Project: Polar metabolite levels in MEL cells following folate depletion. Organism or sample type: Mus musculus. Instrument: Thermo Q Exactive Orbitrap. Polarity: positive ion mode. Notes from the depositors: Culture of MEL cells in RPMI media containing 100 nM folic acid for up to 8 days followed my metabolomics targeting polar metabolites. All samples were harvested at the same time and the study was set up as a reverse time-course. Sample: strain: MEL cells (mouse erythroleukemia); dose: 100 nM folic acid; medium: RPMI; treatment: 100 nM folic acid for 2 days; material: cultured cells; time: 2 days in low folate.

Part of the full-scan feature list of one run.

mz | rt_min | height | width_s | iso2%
173.078 | 19.38 | 7.1e4 | 7 | -
582.272 | 19.41 | 2.6e5 | 33 | -
781.804 | 19.41 | 7.3e4 | 6 | -
721.776 | 19.41 | 7.2e4 | 6 | -
467.842 | 19.43 | 7.5e4 | 6 | -
206.943 | 19.46 | 2.9e5 | 26 | -
200.164 | 19.46 | 7.4e4 | 22 | -
136.950 | 19.48 | 1.2e5 | 16 | -
714.766 | 19.48 | 9.4e4 | 10 | -
130.159 | 19.48 | 8.6e4 | 40 | -
228.232 | 19.48 | 7.6e4 | 26 | -
78.956 | 19.50 | 7.8e5 | 6 | -
140.971 | 19.50 | 6.4e5 | 54 | -
180.964 | 19.50 | 3.4e5 | 21 | -
128.993 | 19.50 | 1.9e5 | 7 | -
168.938 | 19.50 | 1.4e5 | 4 | -
608.776 | 19.50 | 1.2e5 | 10 | -
670.803 | 19.50 | 1.1e5 | 10 | -
674.747 | 19.50 | 9.8e4 | 10 | -
90.091 | 19.50 | 8.9e4 | 29 | -
96.957 | 19.50 | 8.6e4 | 19 | -
652.765 | 19.50 | 8.4e4 | 13 | -
139.050 | 19.50 | 8.2e4 | 23 | -
291.887 | 19.50 | 7.6e4 | 10 | -
502.812 | 19.53 | 2.9e5 | 9 | -
568.784 | 19.53 | 2.3e5 | 10 | -
630.784 | 19.53 | 1.3e5 | 9 | -
692.783 | 19.53 | 9.9e4 | 9 | -
648.820 | 19.53 | 9.7e4 | 10 | -
336.871 | 19.53 | 7.5e4 | 10 | -
736.747 | 19.53 | 7.1e4 | 6 | -
156.150 | 19.53 | 6.6e4 | 16 | -
396.848 | 19.55 | 8.9e5 | 10 | 7
462.820 | 19.55 | 5.9e5 | 9 | 8
440.838 | 19.55 | 3.2e5 | 9 | -
396.874 | 19.55 | 3.0e5 | 9 | -
224.912 | 19.55 | 2.8e5 | 13 | -
502.838 | 19.55 | 2.1e5 | 10 | -
524.820 | 19.55 | 1.9e5 | 8 | -
292.882 | 19.55 | 1.6e5 | 10 | -
586.820 | 19.55 | 1.6e5 | 10 | -
144.933 | 19.55 | 1.4e5 | 6 | -
608.801 | 19.55 | 1.3e5 | 12 | -
418.856 | 19.56 | 4.0e5 | 10 | 2
312.892 | 19.58 | 6.0e5 | 10 | 9
186.918 | 19.58 | 3.4e5 | 13 | -
268.902 | 19.58 | 3.0e5 | 9 | -
542.857 | 19.58 | 2.5e5 | 10 | -
480.856 | 19.58 | 2.2e5 | 11 | -
228.909 | 19.58 | 1.7e5 | 13 | -
144.921 | 19.58 | 1.7e5 | 14 | -
584.758 | 19.58 | 1.6e5 | 7 | -
546.803 | 19.58 | 1.4e5 | 7 | -
518.786 | 19.58 | 1.3e5 | 7 | -
564.839 | 19.58 | 1.3e5 | 12 | -
374.892 | 19.58 | 9.0e4 | 9 | -
500.869 | 19.58 | 8.9e4 | 9 | -
540.794 | 19.58 | 7.4e4 | 8 | -
690.720 | 19.58 | 7.3e4 | 6 | -
602.793 | 19.58 | 7.1e4 | 6 | -
456.812 | 19.60 | 1.6e5 | 8 | -
518.812 | 19.60 | 8.8e4 | 7 | -
124.087 | 19.60 | 7.3e4 | 26 | -
478.794 | 19.60 | 2.8e5 | 7 | -
372.829 | 19.62 | 7.2e5 | 8 | 13
350.847 | 19.62 | 6.9e5 | 8 | -
412.822 | 19.62 | 4.1e5 | 7 | -
434.830 | 19.62 | 2.1e5 | 8 | -
558.831 | 19.62 | 1.5e5 | 9 | -
496.830 | 19.62 | 1.5e5 | 7 | -
222.917 | 19.62 | 1.4e5 | 12 | -
600.732 | 19.62 | 1.0e5 | 7 | -
534.760 | 19.62 | 7.9e4 | 7 | -
640.749 | 19.62 | 7.8e4 | 6 | -
430.794 | 19.62 | 7.2e4 | 7 | -
284.867 | 19.62 | 6.7e4 | 9 | -
428.796 | 19.63 | 2.8e5 | 7 | -
494.768 | 19.63 | 2.3e5 | 6 | -
412.848 | 19.63 | 1.6e5 | 8 | -
352.845 | 19.63 | 8.9e4 | 8 | -
472.786 | 19.65 | 1.6e5 | 6 | -
284.876 | 19.65 | 1.5e5 | 7 | -
218.895 | 19.65 | 1.3e5 | 12 | -
596.786 | 19.65 | 9.5e4 | 7 | -
240.886 | 19.65 | 8.8e4 | 9 | -
616.706 | 19.65 | 7.9e4 | 6 | -
196.938 | 19.65 | 7.7e4 | 12 | -
550.734 | 19.65 | 7.1e4 | 6 | -
696.741 | 19.65 | 6.9e4 | 6 | -
328.866 | 19.65 | 5.0e5 | 8 | 20
510.742 | 19.65 | 1.8e5 | 6 | -
512.804 | 19.65 | 1.5e5 | 7 | -
534.786 | 19.65 | 1.1e5 | 6 | -
96.928 | 19.67 | 7.6e5 | 6 | -
366.821 | 19.67 | 6.3e5 | 9 | 22
388.803 | 19.67 | 5.4e5 | 7 | 18
590.778 | 19.67 | 2.7e5 | 10 | -
244.883 | 19.67 | 2.7e5 | 13 | -
428.822 | 19.67 | 2.5e5 | 8 | -
444.770 | 19.67 | 2.4e5 | 6 | -
80.954 | 19.67 | 2.2e5 | 22 | -
450.804 | 19.67 | 2.2e5 | 7 | -
156.945 | 19.67 | 2.2e5 | 13 | -
574.805 | 19.67 | 2.1e5 | 7 | -
488.760 | 19.67 | 1.6e5 | 6 | -
612.760 | 19.67 | 1.4e5 | 7 | -
178.903 | 19.67 | 1.3e5 | 14 | -
550.759 | 19.67 | 1.1e5 | 9 | -
650.715 | 19.67 | 9.9e4 | 6 | -
734.698 | 19.67 | 9.3e4 | 6 | -
144.138 | 19.67 | 8.8e4 | 26 | -
588.716 | 19.67 | 7.9e4 | 7 | -
712.716 | 19.67 | 7.5e4 | 6 | -
119.039 | 19.67 | 7.2e4 | 16 | -
300.841 | 19.67 | 7.1e4 | 9 | -
446.768 | 19.67 | 6.9e4 | 7 | -
244.190 | 19.67 | 6.9e4 | 22 | -
404.777 | 19.68 | 4.5e5 | 8 | -
528.778 | 19.68 | 2.0e5 | 8 | 36
526.716 | 19.68 | 1.8e5 | 7 | -
504.734 | 19.70 | 1.9e5 | 9 | -
238.891 | 19.70 | 1.7e5 | 19 | -
164.897 | 19.70 | 1.6e5 | 20 | -
306.883 | 19.70 | 1.4e5 | 10 | -
592.776 | 19.70 | 9.7e4 | 9 | -
304.862 | 19.70 | 8.9e4 | 9 | -
462.742 | 19.70 | 8.3e4 | 9 | -
286.835 | 19.70 | 7.8e4 | 9 | -
750.671 | 19.70 | 7.7e4 | 6 | -
184.073 | 19.70 | 7.2e4 | 22 | -
284.837 | 19.70 | 8.9e5 | 11 | -
344.839 | 19.70 | 6.3e5 | 11 | -
466.778 | 19.70 | 2.1e5 | 9 | 33
460.744 | 19.70 | 2.0e5 | 7 | -
446.794 | 19.70 | 1.4e5 | 10 | -
406.840 | 19.70 | 7.8e4 | 11 | -
482.752 | 19.72 | 3.7e5 | 12 | -
542.690 | 19.72 | 1.9e5 | 10 | -
346.837 | 19.72 | 1.5e5 | 11 | -
234.869 | 19.72 | 1.4e5 | 13 | -
406.775 | 19.72 | 1.4e5 | 6 | -
628.734 | 19.72 | 1.4e5 | 10 | -
766.646 | 19.72 | 1.1e5 | 7 | -
566.733 | 19.72 | 1.0e5 | 9 | -
728.690 | 19.72 | 1.0e5 | 9 | -
666.689 | 19.72 | 9.6e4 | 7 | -
604.689 | 19.72 | 9.3e4 | 7 | -
116.070 | 19.72 | 9.0e4 | 19 | -
506.732 | 19.72 | 7.0e4 | 6 | -
384.793 | 19.73 | 2.8e5 | 10 | -
316.814 | 19.73 | 8.4e4 | 12 | -
322.857 | 19.75 | 5.3e5 | 22 | -
444.796 | 19.75 | 4.5e5 | 10 | -
606.752 | 19.75 | 4.5e5 | 12 | -
422.749 | 19.75 | 1.9e5 | 13 | -
682.663 | 19.75 | 1.5e5 | 13 | -
320.836 | 19.75 | 1.4e5 | 13 | -
522.706 | 19.75 | 1.4e5 | 7 | -
646.706 | 19.75 | 1.3e5 | 13 | -
283.842 | 19.75 | 1.1e5 | 11 | -
478.716 | 19.75 | 8.9e4 | 9 | -
704.644 | 19.75 | 7.4e4 | 6 | -
520.708 | 19.77 | 2.2e5 | 9 | -
582.707 | 19.77 | 2.1e5 | 13 | -
744.664 | 19.77 | 2.0e5 | 12 | -
484.749 | 19.77 | 1.3e5 | 10 | -
506.796 | 19.77 | 1.1e5 | 12 | -
746.663 | 19.77 | 1.1e5 | 12 | -
784.617 | 19.77 | 1.0e5 | 10 | -
720.617 | 19.77 | 9.9e4 | 12 | -
584.705 | 19.77 | 9.6e4 | 10 | -
94.926 | 19.77 | 8.3e4 | 6 | -
176.812 | 19.77 | 7.7e4 | 6 | -
420.751 | 19.77 | 5.3e5 | 12 | -
498.726 | 19.79 | 6.2e5 | 20 | -
356.777 | 19.79 | 5.7e5 | 20 | -
400.767 | 19.79 | 5.3e5 | 20 | -
544.752 | 19.79 | 3.3e5 | 12 | -
662.680 | 19.79 | 3.3e5 | 20 | 32
522.770 | 19.79 | 3.2e5 | 23 | -
644.708 | 19.79 | 3.1e5 | 13 | -
422.814 | 19.79 | 2.8e5 | 20 | -
302.809 | 19.79 | 2.8e5 | 13 | -
476.718 | 19.79 | 2.4e5 | 10 | -
558.663 | 19.79 | 2.3e5 | 12 | -
782.618 | 19.79 | 2.0e5 | 12 | -
524.768 | 19.79 | 1.7e5 | 18 | -
608.751 | 19.79 | 1.7e5 | 16 | -
620.662 | 19.79 | 1.6e5 | 12 | -
546.750 | 19.79 | 1.3e5 | 10 | -
424.812 | 19.79 | 1.2e5 | 7 | -
324.855 | 19.79 | 1.2e5 | 17 | -
220.864 | 19.79 | 1.2e5 | 10 | -
661.682 | 19.79 | 1.1e5 | 10 | -
560.661 | 19.79 | 9.5e4 | 14 | -
882.572 | 19.79 | 8.9e4 | 16 | -
658.618 | 19.79 | 7.7e4 | 12 | -
537.682 | 19.79 | 7.6e4 | 4 | -
358.775 | 19.79 | 7.4e4 | 20 | -
684.661 | 19.79 | 6.7e4 | 10 | -
176.883 | 19.82 | 4.5e5 | 10 | -
576.635 | 19.82 | 1.4e5 | 20 | -
618.689 | 19.82 | 8.4e4 | 20 | -
561.728 | 19.82 | 6.9e4 | 9 | -
636.637 | 19.84 | 2.1e5 | 20 | -
762.636 | 19.84 | 2.0e5 | 19 | -
179.876 | 19.84 | 1.9e5 | 29 | -
538.680 | 19.84 | 1.6e5 | 19 | -
898.549 | 19.84 | 1.4e5 | 23 | -
722.681 | 19.84 | 1.2e5 | 19 | -
687.645 | 19.84 | 1.1e5 | 14 | -
178.864 | 19.84 | 1.1e5 | 12 | -
599.682 | 19.84 | 9.2e4 | 6 | -
838.546 | 19.84 | 9.0e4 | 6 | -
638.635 | 19.84 | 8.9e4 | 22 | -
379.789 | 19.84 | 8.2e4 | 14 | -
761.636 | 19.84 | 7.0e4 | 10 | -
436.725 | 19.85 | 6.0e5 | 19 | -
660.682 | 19.87 | 5.9e5 | 20 | -
562.724 | 19.87 | 2.9e5 | 23 | -
280.827 | 19.87 | 2.2e5 | 23 | -
588.690 | 19.87 | 1.3e5 | 11 | -
700.636 | 19.87 | 1.3e5 | 22 | -
98.926 | 19.87 | 1.0e5 | 26 | -
862.591 | 19.87 | 9.6e4 | 19 | -
402.765 | 19.87 | 9.2e4 | 13 | -
526.689 | 19.87 | 8.5e4 | 3 | -
802.589 | 19.87 | 7.8e4 | 12 | -
619.689 | 19.87 | 7.4e4 | 17 | -
565.676 | 19.87 | 6.6e4 | 6 | -
438.723 | 19.87 | 2.5e5 | 21 | -
525.690 | 19.87 | 6.7e4 | 9 | -
250.051 | 19.89 | 8.4e5 | 45 | -
560.726 | 19.89 | 6.6e5 | 20 | -
552.656 | 19.89 | 4.3e5 | 20 | -
536.682 | 19.89 | 4.1e5 | 17 | -
624.724 | 19.89 | 3.8e5 | 23 | -
540.742 | 19.89 | 3.6e5 | 20 | 23
598.682 | 19.89 | 3.4e5 | 22 | -
760.637 | 19.89 | 3.1e5 | 19 | -
798.593 | 19.89 | 3.0e5 | 20 | 56
698.637 | 19.89 | 2.8e5 | 23 | -
238.875 | 19.89 | 2.8e5 | 27 | -
574.636 | 19.89 | 2.6e5 | 19 | -
500.724 | 19.89 | 2.5e5 | 18 | -
508.665 | 19.89 | 1.8e5 | 18 | -
600.680 | 19.89 | 1.7e5 | 23 | -
736.593 | 19.89 | 1.7e5 | 19 | -
510.663 | 19.89 | 1.4e5 | 17 | -
836.547 | 19.89 | 1.3e5 | 19 | -
518.696 | 19.89 | 1.2e5 | 17 | -
627.676 | 19.89 | 1.2e5 | 19 | -
738.590 | 19.89 | 1.2e5 | 19 | -
840.611 | 19.89 | 1.1e5 | 17 | -
534.677 | 19.89 | 1.1e5 | 8 | -
707.623 | 19.89 | 1.1e5 | 10 | -
156.042 | 19.89 | 1.1e5 | 47 | -
606.669 | 19.89 | 1.1e5 | 16 | -
626.722 | 19.89 | 1.0e5 | 14 | -
668.668 | 19.89 | 1.0e5 | 10 | -
506.712 | 19.89 | 9.4e4 | 9 | -
500.702 | 19.89 | 9.2e4 | 20 | -
556.689 | 19.89 | 9.2e4 | 7 | -
277.094 | 19.89 | 9.2e4 | 33 | -
669.667 | 19.89 | 9.1e4 | 16 | -
718.646 | 19.89 | 8.9e4 | 9 | -
442.784 | 19.89 | 8.9e4 | 17 | -
618.653 | 19.89 | 8.9e4 | 19 | -
539.711 | 19.89 | 8.1e4 | 4 | -
936.503 | 19.89 | 8.0e4 | 6 | -
499.727 | 19.89 | 7.3e4 | 7 | -
136.021 | 19.89 | 7.2e4 | 26 | -
639.666 | 19.89 | 7.0e4 | 11 | -
492.691 | 19.89 | 2.1e5 | 21 | -
415.747 | 19.89 | 1.1e5 | 17 | -
546.699 | 19.89 | 9.5e4 | 16 | -
177.878 | 19.91 | 9.2e5 | 26 | -
514.700 | 19.91 | 9.2e5 | 18 | 50
622.726 | 19.91 | 8.7e5 | 22 | -
538.744 | 19.91 | 8.4e5 | 18 | -
452.699 | 19.91 | 7.0e5 | 18 | -
614.655 | 19.91 | 5.4e5 | 20 | 65
318.783 | 19.91 | 4.7e5 | 20 | -
254.865 | 19.91 | 3.5e5 | 35 | -
738.655 | 19.91 | 3.2e5 | 17 | -
714.611 | 19.91 | 3.1e5 | 19 | -
814.568 | 19.91 | 3.1e5 | 14 | -
380.783 | 19.91 | 3.1e5 | 19 | -
236.838 | 19.91 | 2.8e5 | 22 | -
140.917 | 19.91 | 2.6e5 | 23 | -
652.611 | 19.91 | 2.6e5 | 17 | -
554.653 | 19.91 | 2.4e5 | 17 | -
654.609 | 19.91 | 2.2e5 | 17 | -
716.610 | 19.91 | 2.0e5 | 20 | -
374.749 | 19.91 | 1.9e5 | 19 | -
780.609 | 19.91 | 1.8e5 | 14 | -
838.611 | 19.91 | 1.7e5 | 17 | -
680.653 | 19.91 | 1.6e5 | 22 | -
176.812 | 19.91 | 1.6e5 | 13 | -
580.698 | 19.91 | 1.5e5 | 20 | -
754.565 | 19.91 | 1.5e5 | 20 | -
494.690 | 19.91 | 1.4e5 | 20 | -
914.524 | 19.91 | 1.4e5 | 17 | -
688.644 | 19.91 | 1.3e5 | 16 | -
900.547 | 19.91 | 1.3e5 | 19 | -
916.522 | 19.91 | 1.3e5 | 17 | -
646.654 | 19.91 | 1.2e5 | 20 | -
629.679 | 19.91 | 1.2e5 | 10 | -
854.520 | 19.91 | 1.0e5 | 19 | -
568.713 | 19.91 | 1.0e5 | 9 | -
176.953 | 19.91 | 9.4e4 | 7 | -
818.565 | 19.91 | 9.0e4 | 19 | -
507.712 | 19.91 | 9.0e4 | 8 | -
597.676 | 19.91 | 9.0e4 | 6 | -
665.632 | 19.91 | 8.2e4 | 14 | -
738.623 | 19.91 | 8.1e4 | 7 | -
788.601 | 19.91 | 7.6e4 | 10 | -
557.689 | 19.91 | 7.5e4 | 14 | -
310.831 | 19.91 | 6.7e4 | 10 | -
418.740 | 19.92 | 2.0e5 | 21 | -
340.829 | 19.94 | 7.6e5 | 22 | -
776.611 | 19.94 | 5.6e5 | 16 | 56
454.697 | 19.94 | 3.2e5 | 17 | -
590.610 | 19.94 | 2.3e5 | 19 | -
816.566 | 19.94 | 2.2e5 | 19 | -
752.567 | 19.94 | 2.0e5 | 17 | -
642.696 | 19.94 | 2.0e5 | 23 | -
592.609 | 19.94 | 1.7e5 | 19 | -
878.566 | 19.94 | 1.6e5 | 17 | -
332.788 | 19.94 | 1.5e5 | 29 | -
852.522 | 19.94 | 1.5e5 | 17 | -
860.594 | 19.94 | 1.3e5 | 19 | -
587.691 | 19.94 | 1.3e5 | 13 | -
429.239 | 19.94 | 1.2e5 | 30 | -
538.712 | 19.94 | 1.2e5 | 9 | -
626.676 | 19.94 | 1.2e5 | 17 | -
696.632 | 19.94 | 1.2e5 | 12 | -
483.698 | 19.94 | 1.1e5 | 4 | -
719.645 | 19.94 | 1.0e5 | 17 | -
537.713 | 19.94 | 9.4e4 | 14 | -
256.863 | 19.94 | 8.8e4 | 25 | -
607.667 | 19.94 | 8.8e4 | 13 | -
342.827 | 19.94 | 8.7e4 | 23 | -
790.521 | 19.94 | 8.7e4 | 6 | -
176.797 | 19.94 | 8.6e4 | 11 | -
690.565 | 19.94 | 8.4e4 | 14 | -
674.591 | 19.94 | 7.7e4 | 14 | -
465.720 | 19.94 | 7.5e4 | 4 | -
544.668 | 19.94 | 7.2e4 | 4 | -
495.721 | 19.94 | 6.6e4 | 7 | -
176.883 | 19.96 | 4.5e5 | 16 | -
876.568 | 19.96 | 2.3e5 | 17 | -
740.655 | 19.96 | 1.8e5 | 17 | -
596.677 | 19.96 | 1.5e5 | 13 | -
595.677 | 19.96 | 1.2e5 | 16 | -
533.677 | 19.96 | 9.9e4 | 13 | -
339.835 | 19.96 | 9.8e4 | 22 | -
456.695 | 19.96 | 8.9e4 | 16 | -
769.623 | 19.96 | 8.1e4 | 9 | -
547.697 | 19.96 | 8.0e4 | 3 | -
388.755 | 19.96 | 6.9e4 | 18 | -
176.868 | 19.98 | 6.1e5 | 14 | -
178.879 | 19.98 | 4.3e5 | 29 | -
480.740 | 19.98 | 2.3e5 | 16 | -
176.937 | 19.98 | 1.6e5 | 20 | -
727.633 | 19.98 | 9.9e4 | 10 | -
747.610 | 19.98 | 9.8e4 | 6 | -
715.611 | 19.98 | 9.0e4 | 9 | -
232.040 | 19.98 | 8.9e4 | 53 | -
718.608 | 19.98 | 8.2e4 | 9 | -
91.743 | 19.98 | 8.0e4 | 20 | -
664.632 | 19.98 | 7.8e4 | 7 | -
252.048 | 19.98 | 6.7e4 | 5 | -
314.768 | 19.98 | 6.6e4 | 14 | -
336.810 | 19.99 | 2.8e5 | 29 | -
198.898 | 20.01 | 3.2e5 | 36 | -
418.755 | 20.01 | 1.7e5 | 24 | -
243.980 | 20.01 | 1.5e5 | 51 | -
332.162 | 20.01 | 1.1e5 | 39 | -
645.655 | 20.01 | 8.7e4 | 12 | -
556.650 | 20.01 | 7.6e4 | 6 | -
280.844 | 20.01 | 9.7e4 | 30 | -
545.700 | 20.03 | 9.8e4 | 13 | -
250.843 | 20.06 | 2.6e5 | 33 | -
94.933 | 20.06 | 8.6e4 | 13 | -
176.812 | 20.08 | 1.1e5 | 9 | -
94.926 | 20.08 | 7.6e4 | 13 | -
210.875 | 20.08 | 7.4e4 | 19 | -
178.866 | 20.10 | 9.8e4 | 10 | -
216.909 | 20.13 | 7.5e4 | 29 | -
172.919 | 20.15 | 3.3e5 | 41 | -
194.877 | 20.15 | 3.1e5 | 41 | -
176.884 | 20.18 | 3.0e5 | 10 | -
198.923 | 20.18 | 9.0e4 | 21 | -
258.110 | 20.48 | 8.6e4 | 3 | -
156.945 | 20.50 | 7.2e4 | 45 | -
143.040 | 20.60 | 5.5e5 | 24 | -
322.832 | 20.63 | 6.8e4 | 21 | -
266.865 | 20.66 | 1.2e5 | 26 | -
